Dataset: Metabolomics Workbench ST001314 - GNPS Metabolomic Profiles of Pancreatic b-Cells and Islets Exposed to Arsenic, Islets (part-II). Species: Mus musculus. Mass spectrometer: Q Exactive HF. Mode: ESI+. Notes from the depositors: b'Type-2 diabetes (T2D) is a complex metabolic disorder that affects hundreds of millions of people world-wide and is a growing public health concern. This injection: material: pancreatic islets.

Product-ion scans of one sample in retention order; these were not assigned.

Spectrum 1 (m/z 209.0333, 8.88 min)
# Ion m/z;INTENSITY
84.9596;999
98.9866;64
100.9586;20
102.9701;150
116.9997;31
120.9807;36
134.9957;14
144.9903;90
145.9673;15
149.0121;36
162.9978;272
177.0088;44
181.0073;40
191.1040;51

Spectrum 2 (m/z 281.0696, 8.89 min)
# Ion m/z;INTENSITY
84.9596;999
102.9702;105
179.1067;229
220.9034;87
223.1292;205
234.9507;192
238.9505;120
248.9016;120
248.9679;412
249.0607;97
263.0584;732
266.9051;117
266.9798;160
281.0703;121

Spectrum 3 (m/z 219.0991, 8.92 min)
# Ion m/z;INTENSITY
84.9595;60
156.9915;34
165.0484;94
172.9859;36
175.0010;151
177.0482;46
178.0556;438
179.0540;34
187.0003;137
190.9953;149
203.1430;37
205.0116;927
206.0112;42
219.0956;999

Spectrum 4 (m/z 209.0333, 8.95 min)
# Ion m/z;INTENSITY
73.0648;100
84.9596;999
98.9869;62
100.9578;25
101.0598;24
102.9702;145
117.0006;24
120.9809;37
144.9903;95
149.0126;27
162.9984;273
177.0094;46
181.0056;33
191.1046;53

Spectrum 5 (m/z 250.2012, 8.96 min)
# Ion m/z;INTENSITY
60.0810;387
98.9839;85
188.9696;228
192.9644;85
205.0085;140
205.9830;78
206.9800;712
218.9803;208
220.9961;66
223.0131;999
224.9920;392
236.9885;354
241.0233;915
243.0028;189

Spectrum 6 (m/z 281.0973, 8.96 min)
# Ion m/z;INTENSITY
84.9601;217
101.0595;776
153.0515;217
211.0941;328
213.1095;999
220.9049;90
234.9526;129
238.9498;107
239.0612;149
248.9677;484
249.0404;219
266.9075;130
266.9785;143
267.0540;426

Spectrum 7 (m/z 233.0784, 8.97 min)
# Ion m/z;INTENSITY
84.9586;136
171.0037;100
172.9474;115
173.0114;64
175.0013;204
182.8994;58
186.9630;67
186.9961;57
189.0165;324
201.0198;218
205.0094;445
205.0727;64
215.0594;59
219.0271;999

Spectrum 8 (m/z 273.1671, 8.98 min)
# Ion m/z;INTENSITY
84.9596;23
171.0330;22
189.0427;19
202.9116;49
209.0469;32
220.9228;15
227.0585;158
241.0785;34
245.0690;173
258.8985;68
259.0450;37
260.0484;59
263.0772;56
273.1669;999

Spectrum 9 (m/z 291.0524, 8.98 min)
# Ion m/z;INTENSITY
73.0647;17
101.0597;54
171.0328;41
189.0440;16
209.0478;88
221.0469;78
227.0588;397
245.0693;999
248.9455;16
249.0409;26
259.0845;69
263.0796;477
277.0947;37
291.0525;45

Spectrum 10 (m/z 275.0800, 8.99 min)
# Ion m/z;INTENSITY
73.0648;130
84.9604;42
187.0045;82
205.0742;41
211.0809;65
215.0598;69
225.0216;89
229.0920;248
233.0686;58
243.0308;152
247.1010;192
261.0436;999
262.0498;51
275.0775;382

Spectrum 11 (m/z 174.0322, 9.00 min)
# Ion m/z;INTENSITY
98.9593;161
114.9638;74
116.9661;60
117.9660;80
130.9816;54
131.9814;109
132.0806;100
132.9781;50
145.9977;75
157.9980;58
159.0150;103
160.0139;999
161.0100;391
174.0313;65

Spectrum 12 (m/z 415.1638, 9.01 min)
# Ion m/z;INTENSITY
153.0227;11
171.0319;31
189.0428;13
209.0476;92
227.0585;435
228.0631;12
241.0749;11
245.0692;999
246.0730;22
259.0844;63
263.0795;447
264.0847;12
277.0958;29
415.1626;602

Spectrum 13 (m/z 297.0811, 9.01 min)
# Ion m/z;INTENSITY
130.9816;78
135.0810;37
209.0284;45
227.0385;100
233.0287;53
233.0775;30
247.0452;79
251.0366;43
251.0876;138
252.9294;28
265.0549;799
266.0573;46
283.0651;999
284.0668;62

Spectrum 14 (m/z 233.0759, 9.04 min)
# Ion m/z;INTENSITY
84.9600;113
151.0762;129
161.0386;62
171.0076;87
172.9484;86
175.0015;212
179.0507;61
187.0004;82
189.0170;331
193.0661;133
201.0184;172
205.0102;443
205.0777;74
219.0276;999

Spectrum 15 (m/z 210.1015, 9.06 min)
# Ion m/z;INTENSITY
73.0648;999
84.9596;234
85.9630;50
90.9479;41
98.9753;138
116.9855;63
145.9658;104
151.0374;64
163.9738;97
179.0274;431
180.0900;66
192.1022;68
197.0662;40
205.0757;49

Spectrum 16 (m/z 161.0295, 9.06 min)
# Ion m/z;INTENSITY
96.9377;222
113.0189;153
114.9482;145
115.0145;999
116.9660;99
127.0346;452
129.0302;899
132.9581;233
133.0250;233
146.9731;147
146.9927;210
147.0160;114
147.0407;108
159.0131;346

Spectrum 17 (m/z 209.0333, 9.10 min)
# Ion m/z;INTENSITY
84.9597;999
98.9868;49
100.9588;21
102.9703;146
116.9976;27
120.9811;36
131.0026;15
144.9902;89
145.9671;14
149.0123;30
162.9594;13
162.9981;267
177.0083;41
181.0070;35

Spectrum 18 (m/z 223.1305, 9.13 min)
# Ion m/z;INTENSITY
84.9594;226
90.9476;49
127.9570;55
145.9662;141
149.0247;55
149.9620;85
162.9955;81
163.0296;80
163.9767;144
177.9638;172
177.9951;63
191.0258;81
191.1040;669
223.1326;999

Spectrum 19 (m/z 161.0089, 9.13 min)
# Ion m/z;INTENSITY
96.9375;225
113.0186;136
114.9481;161
115.0144;999
116.9657;84
127.0345;431
129.0302;880
132.9580;264
133.0248;202
146.9731;186
146.9933;193
147.0166;121
147.0448;98
159.0134;306

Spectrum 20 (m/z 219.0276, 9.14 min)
# Ion m/z;INTENSITY
84.9598;51
156.9918;39
159.0213;40
165.0472;54
172.9860;35
175.0017;180
176.9814;28
178.0553;85
187.0002;145
190.9948;174
191.0605;28
203.1427;32
205.0114;999
219.0249;67

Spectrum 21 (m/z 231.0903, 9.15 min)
# Ion m/z;INTENSITY
56.9652;155
84.9596;802
147.0324;141
169.0111;151
173.0073;175
184.9689;214
185.0069;169
187.0210;196
198.9849;604
199.0230;407
203.0171;486
203.0950;145
217.0326;999
221.1058;215

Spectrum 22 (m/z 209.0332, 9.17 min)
# Ion m/z;INTENSITY
84.9596;999
98.9863;60
100.9583;24
102.9701;160
117.0003;23
120.9805;38
131.0022;16
134.9958;15
144.9901;98
145.9667;15
149.0120;25
162.9981;271
177.0077;42
181.0056;38

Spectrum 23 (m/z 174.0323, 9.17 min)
# Ion m/z;INTENSITY
98.9594;155
114.9642;74
116.9660;56
117.9665;62
130.9816;55
131.9820;102
132.0807;105
132.9783;48
145.9982;65
157.9985;59
159.0151;103
160.0140;999
161.0103;407
174.0327;48

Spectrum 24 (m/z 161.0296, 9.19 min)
# Ion m/z;INTENSITY
96.9375;218
113.0189;147
114.9483;152
115.0144;999
119.0186;81
127.0344;430
129.0302;910
132.9582;222
133.0247;191
146.9731;183
146.9929;181
147.0165;109
147.0407;116
159.0128;309

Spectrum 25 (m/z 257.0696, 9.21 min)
# Ion m/z;INTENSITY
84.9595;310
200.9182;153
204.9499;99
210.9504;206
211.0665;104
214.9346;100
216.9125;125
224.9191;95
229.0745;688
234.9252;93
242.9286;999
243.0431;122
244.0493;201
247.0850;202

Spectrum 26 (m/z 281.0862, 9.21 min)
# Ion m/z;INTENSITY
119.0852;53
130.9822;87
211.0441;39
220.9060;42
235.0460;96
235.0846;83
238.9501;47
248.9668;107
249.0574;102
253.0542;50
266.9083;39
267.0700;999
268.0708;91
281.0859;109

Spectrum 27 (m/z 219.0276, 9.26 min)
# Ion m/z;INTENSITY
84.9598;56
156.9901;40
172.9878;40
175.0008;171
176.9797;27
178.0198;85
186.9998;143
189.0168;36
190.9946;193
200.9259;26
203.1430;29
205.0114;999
205.0554;31
219.0242;83

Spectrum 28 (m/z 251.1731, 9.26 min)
# Ion m/z;INTENSITY
98.9841;195
188.9689;334
192.9637;112
204.9651;65
205.0116;190
206.9796;955
207.9794;94
218.9801;320
220.9955;82
223.0132;155
236.9904;603
237.9900;91
241.0221;149
251.1731;999

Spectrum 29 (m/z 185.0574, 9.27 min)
# Ion m/z;INTENSITY
84.9594;78
88.9525;999
91.9402;18
92.9493;20
104.9480;78
106.9633;231
120.9787;94
121.9333;13
122.9576;17
124.9734;37
134.9592;19
138.9889;96
139.9437;16
152.9691;90

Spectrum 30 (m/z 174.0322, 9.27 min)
# Ion m/z;INTENSITY
98.9594;163
114.9640;79
116.9661;54
117.9661;74
130.9817;49
131.9820;105
132.0806;102
132.9787;49
145.9977;67
157.9983;68
159.0148;114
160.0139;999
161.0101;421
174.0319;55

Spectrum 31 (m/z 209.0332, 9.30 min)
# Ion m/z;INTENSITY
84.9597;999
98.9866;56
100.9582;25
101.9865;18
102.9703;141
117.0003;30
120.9811;37
135.0083;14
144.9902;92
145.9665;14
149.0123;28
162.9982;280
177.0103;43
181.0057;42

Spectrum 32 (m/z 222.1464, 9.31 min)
# Ion m/z;INTENSITY
84.9594;74
102.9692;13
107.0871;12
162.9933;30
163.0293;34
175.9700;12
178.1222;16
190.0332;12
191.0245;22
191.1043;133
193.9895;14
204.0667;13
208.9555;13
222.1470;999

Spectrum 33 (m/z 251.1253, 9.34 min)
# Ion m/z;INTENSITY
84.9594;68
98.9839;206
174.9540;79
188.9696;353
192.9640;147
205.0109;173
206.9796;999
207.9798;78
218.9805;356
220.9938;83
223.0132;106
236.9907;646
241.0222;92
251.1245;939

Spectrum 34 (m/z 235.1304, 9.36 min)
# Ion m/z;INTENSITY
56.9653;38
84.9595;71
100.9913;89
119.0016;116
145.0161;92
163.0275;271
179.1076;53
181.0391;36
189.0433;249
207.0538;692
207.0963;41
220.9838;81
221.9807;45
235.1310;999

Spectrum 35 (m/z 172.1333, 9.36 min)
# Ion m/z;INTENSITY
80.9451;50
96.9626;49
98.9555;23
112.9672;27
116.9661;103
130.9818;134
131.9533;21
141.0022;26
144.9974;80
156.9973;61
158.0171;146
158.9640;19
159.0130;999
159.9844;21

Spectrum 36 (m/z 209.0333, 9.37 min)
# Ion m/z;INTENSITY
84.9597;999
98.9868;51
100.9584;25
101.9864;16
102.9702;155
117.0005;26
120.9809;40
131.0016;17
144.9902;90
149.0116;24
162.9985;287
163.9784;16
177.0073;48
181.0045;46

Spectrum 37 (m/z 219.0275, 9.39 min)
# Ion m/z;INTENSITY
84.9597;49
156.9911;31
172.9843;30
173.0134;27
175.0011;170
187.0004;169
189.0166;39
190.9568;20
190.9937;159
191.0587;27
200.9257;28
203.1433;41
205.0116;999
206.0132;20

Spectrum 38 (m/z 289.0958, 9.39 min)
# Ion m/z;INTENSITY
84.9597;578
90.9766;491
102.9702;107
200.9182;106
214.9352;85
216.9128;110
220.9342;230
224.9188;107
229.0756;232
242.9288;999
247.0872;127
256.9448;94
260.9392;280
275.0776;184

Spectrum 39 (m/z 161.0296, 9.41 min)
# Ion m/z;INTENSITY
96.9377;219
113.0185;140
114.9486;129
115.0145;999
119.0162;77
127.0345;431
129.0302;959
132.9580;215
133.0250;206
146.9733;167
146.9934;157
147.0166;105
147.0411;114
159.0132;248

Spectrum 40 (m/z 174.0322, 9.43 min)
# Ion m/z;INTENSITY
98.9594;158
114.9642;70
116.9664;53
117.9658;71
130.9818;49
131.9820;105
132.0807;93
145.9969;62
157.9984;60
159.0149;108
160.0139;999
160.9640;46
161.0101;343
174.0323;54

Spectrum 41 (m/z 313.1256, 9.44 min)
# Ion m/z;INTENSITY
84.9589;32
209.0778;250
213.0736;143
295.1585;30
313.1219;999

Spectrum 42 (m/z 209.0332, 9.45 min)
# Ion m/z;INTENSITY
83.0490;32
84.9596;999
98.9862;41
100.9585;21
101.9866;18
102.9702;153
116.9976;21
120.9805;44
144.9895;86
149.0129;20
162.9592;16
162.9968;273
177.0075;45
181.0050;38

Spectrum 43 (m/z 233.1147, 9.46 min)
# Ion m/z;INTENSITY
84.9595;57
171.0058;45
172.9478;50
173.0115;35
175.0007;118
186.9974;43
187.0316;32
189.0165;218
190.9554;26
201.0173;114
204.9697;45
205.0106;303
219.0273;620
233.1163;999

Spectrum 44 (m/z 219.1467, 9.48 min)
# Ion m/z;INTENSITY
84.9595;69
156.9914;43
172.9840;31
175.0014;166
178.0191;40
178.0542;24
187.0001;144
189.0167;26
190.9944;173
191.0587;26
203.1443;33
205.0114;999
206.0121;42
219.1470;613

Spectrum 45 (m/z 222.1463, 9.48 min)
# Ion m/z;INTENSITY
84.9598;196
92.0570;23
102.9701;27
119.0022;26
145.0166;29
149.0231;28
162.9972;46
163.0279;56
175.9734;24
190.0334;24
191.0235;49
191.1057;130
204.0647;37
222.1478;999

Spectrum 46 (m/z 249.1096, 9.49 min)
# Ion m/z;INTENSITY
84.9591;589
161.0937;272
165.0473;468
174.9005;213
186.9721;224
203.0216;510
204.9836;821
205.9831;463
216.9872;250
220.9061;999
221.0319;373
231.0970;222
234.9540;410
234.9995;432

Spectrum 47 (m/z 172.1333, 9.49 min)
# Ion m/z;INTENSITY
80.9451;48
96.9626;49
98.9554;24
112.9672;25
116.9661;97
130.9817;128
131.9531;21
141.0022;24
144.9974;80
154.9819;19
156.9974;63
158.0170;139
159.0130;999
159.9846;20

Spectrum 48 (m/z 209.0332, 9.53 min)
# Ion m/z;INTENSITY
84.9597;999
98.9866;53
100.9585;24
102.9702;156
116.9975;30
120.9809;36
131.0020;14
134.9973;15
144.9903;92
149.0127;27
162.9590;13
162.9980;275
177.0078;47
181.0056;40

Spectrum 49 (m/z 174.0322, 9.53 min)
# Ion m/z;INTENSITY
98.9593;166
114.9640;73
116.9660;61
117.9659;68
130.9814;57
131.9814;99
132.0807;98
132.9782;45
145.9975;64
157.9978;69
159.0146;108
160.0140;999
161.0101;374
174.0323;54

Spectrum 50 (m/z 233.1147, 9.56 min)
# Ion m/z;INTENSITY
84.9595;56
156.9908;41
171.0063;71
172.9500;50
175.0021;146
182.9017;32
187.0000;70
189.0168;218
201.0177;110
204.9662;39
205.0087;299
219.0276;699
220.0294;36
233.1130;999

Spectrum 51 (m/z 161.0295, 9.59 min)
# Ion m/z;INTENSITY
96.9375;227
113.0189;151
114.9484;157
115.0145;999
119.0165;90
127.0345;430
129.0302;961
132.9585;242
133.0249;212
146.9736;187
146.9935;166
147.0176;118
147.0412;129
159.0133;244

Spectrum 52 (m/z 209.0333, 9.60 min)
# Ion m/z;INTENSITY
84.9596;999
98.9865;49
100.9586;20
101.9863;22
102.9701;158
116.9833;14
117.0005;32
120.9807;44
134.9973;18
144.9902;90
149.0115;25
162.9982;283
177.0096;51
181.0064;44

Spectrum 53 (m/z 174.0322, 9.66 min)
# Ion m/z;INTENSITY
98.9593;170
114.9642;75
116.9663;58
117.9659;71
130.9818;50
131.9820;95
132.0809;96
132.9782;50
145.9977;67
157.9983;61
159.0152;102
160.0139;999
161.0102;360
174.0313;59

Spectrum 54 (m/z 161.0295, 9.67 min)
# Ion m/z;INTENSITY
96.9376;217
113.0188;138
114.9485;144
115.0145;999
119.0161;84
127.0345;446
129.0301;894
132.9583;247
133.0248;208
146.9732;181
146.9930;133
147.0170;101
147.0408;101
159.0132;229

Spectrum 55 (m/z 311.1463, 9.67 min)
# Ion m/z;INTENSITY
84.9596;399
123.0421;999
137.0576;375
181.0834;352
208.8815;191
226.8931;239
232.9272;411
236.2082;203
237.1079;872
264.8730;411
282.8825;277

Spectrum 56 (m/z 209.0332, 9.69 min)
# Ion m/z;INTENSITY
84.9596;999
98.9865;65
100.9583;21
101.9859;17
102.9701;117
116.9972;29
120.9811;24
131.0020;16
144.9898;106
149.0118;29
162.9587;18
162.9972;253
177.0078;43
181.0048;34

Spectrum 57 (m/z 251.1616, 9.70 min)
# Ion m/z;INTENSITY
98.9841;242
174.9547;64
188.9697;346
191.0593;121
192.9648;141
204.9654;89
205.0123;197
206.9795;999
207.9805;109
218.9801;388
220.9964;85
222.9768;49
236.9908;603
237.9910;61

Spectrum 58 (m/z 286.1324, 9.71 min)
# Ion m/z;INTENSITY
228.1274;12
236.0953;29
246.1363;12
254.1057;311
255.1081;18
272.1164;999
272.1673;24
273.1194;62
286.1316;78

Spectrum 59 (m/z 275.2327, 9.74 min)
# Ion m/z;INTENSITY
60.0809;999
84.9591;137
201.0419;162
219.0523;61
228.9501;46
229.0303;39
229.0776;135
232.9317;39
242.9288;274
243.0905;100
247.0902;58
260.9420;87
261.0452;64
261.1051;59

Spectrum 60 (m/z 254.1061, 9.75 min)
# Ion m/z;INTENSITY
84.9596;203
90.9764;116
118.9179;62
212.9419;78
222.1440;173
239.9413;97
240.9377;307
241.0791;71
254.1066;999
